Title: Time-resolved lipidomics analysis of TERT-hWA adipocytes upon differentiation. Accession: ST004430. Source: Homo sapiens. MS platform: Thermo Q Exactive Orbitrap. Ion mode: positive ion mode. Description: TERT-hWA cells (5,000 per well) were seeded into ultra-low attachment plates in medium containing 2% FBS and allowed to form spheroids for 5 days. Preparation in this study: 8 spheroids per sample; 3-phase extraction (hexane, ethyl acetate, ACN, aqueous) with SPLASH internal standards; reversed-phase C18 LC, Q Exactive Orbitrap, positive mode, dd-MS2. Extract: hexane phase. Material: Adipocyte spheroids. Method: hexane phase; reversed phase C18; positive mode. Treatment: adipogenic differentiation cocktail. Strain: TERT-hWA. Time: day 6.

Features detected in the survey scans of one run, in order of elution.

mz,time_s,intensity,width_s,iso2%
857.7017,1264,1.4e5,16,-
851.7082,1264,9.8e4,48,-
356.3890,1264,5.1e4,16,-
536.8035,1267,6.3e4,27,-
896.8040,1267,5.8e4,35,-
381.3413,1267,4.5e4,16,-
986.9126,1272,2.5e5,19,31
972.8970,1272,1.5e5,16,-
975.7612,1272,1.4e5,22,-
958.8807,1272,1.4e5,19,-
944.8657,1272,1.0e5,19,-
465.3779,1272,6.3e4,398,-
368.2920,1272,6.0e4,51,-
603.5355,1275,1.2e5,21,-
272.2225,1275,5.8e4,51,-
289.1414,1275,5.4e4,27,-
429.3194,1277,6.4e4,43,-
719.8551,1277,5.7e4,322,-
332.0058,1277,5.5e4,19,-
268.2122,1280,1.4e5,937,-
966.7354,1280,6.2e4,11,-
777.8134,1280,5.3e4,59,-
949.7453,1283,2.5e5,16,-
918.8469,1283,1.8e5,37,-
933.8632,1283,1.5e5,21,-
577.5195,1283,1.4e5,27,-
400.2978,1283,8.2e4,210,-
939.7159,1283,7.0e4,11,-
319.2845,1283,4.7e4,27,-
964.7860,1285,4.6e4,27,-
462.1474,1288,6.9e4,357,-
362.7596,1288,5.1e4,35,-
262.1653,1291,5.4e4,148,-
920.8647,1293,1.3e5,19,-
980.8637,1293,7.5e4,35,-
818.7822,1293,6.4e4,330,-
278.1317,1293,4.5e4,21,-
934.8801,1296,2.3e5,16,-
959.8057,1296,1.6e5,37,-
366.2642,1296,7.9e4,264,-
893.8353,1296,7.1e4,27,-
368.4255,1296,5.9e4,75,-
355.2892,1296,4.9e4,21,-
855.8288,1299,6.2e4,11,-
594.6027,1299,5.4e4,45,-
265.1421,1299,4.8e4,40,-
921.7898,1301,2.3e5,21,-
942.8499,1301,7.9e4,46,-
285.2985,1301,4.8e4,21,-
949.7640,1304,8.3e4,27,-
283.1517,1304,5.6e4,54,-
557.4463,1304,5.0e4,59,-
391.1081,1307,5.5e4,38,-
286.2019,1307,4.7e4,35,-
285.1314,1309,5.3e4,81,-
911.7485,1312,1.0e5,27,-
329.1578,1312,5.3e4,51,-
504.3622,1312,4.8e4,46,-
430.2444,1315,9.1e4,91,-
276.2176,1315,4.6e4,32,-
402.3587,1315,4.3e4,22,-
570.4378,1317,1.7e5,43,-
274.1652,1317,4.9e4,24,-
337.2354,1320,5.4e4,43,-
327.1421,1320,4.9e4,22,-
341.1579,1320,4.6e4,22,-
335.2564,1320,4.0e4,22,-
866.8118,1323,9.5e4,43,-
843.7435,1323,9.0e4,35,-
267.1208,1323,6.1e4,84,-
271.0334,1323,5.1e4,24,-
253.1423,1323,5.1e4,27,-
672.7792,1323,4.2e4,22,-
951.7799,1326,2.4e5,16,26
481.2851,1326,8.0e4,97,-
752.7919,1326,6.7e4,311,-
885.7330,1326,6.2e4,24,-
311.1472,1326,6.1e4,48,-
288.2255,1326,5.2e4,54,-
961.8215,1328,1.8e5,19,-
351.5783,1328,7.0e4,62,-
313.1622,1328,6.7e4,475,-
301.1621,1328,6.5e4,539,-
686.4405,1328,6.4e4,46,-
271.1895,1328,5.1e4,27,-
429.3200,1328,4.4e4,14,-
393.2981,1331,2.1e5,57,-
415.2728,1331,9.2e4,94,-
332.9995,1331,6.0e4,67,-
335.1751,1331,5.9e4,38,-
447.9049,1337,2.3e5,383,-
546.8323,1337,1.9e5,383,-
490.8701,1337,1.6e5,960,-
298.3472,1337,1.3e5,1261,-
933.8636,1337,1.2e5,32,-
828.8121,1337,1.1e5,294,-
641.8389,1337,9.0e4,364,-
355.2893,1337,7.8e4,30,-
709.8263,1337,7.8e4,833,-
286.2381,1337,6.8e4,1145,-
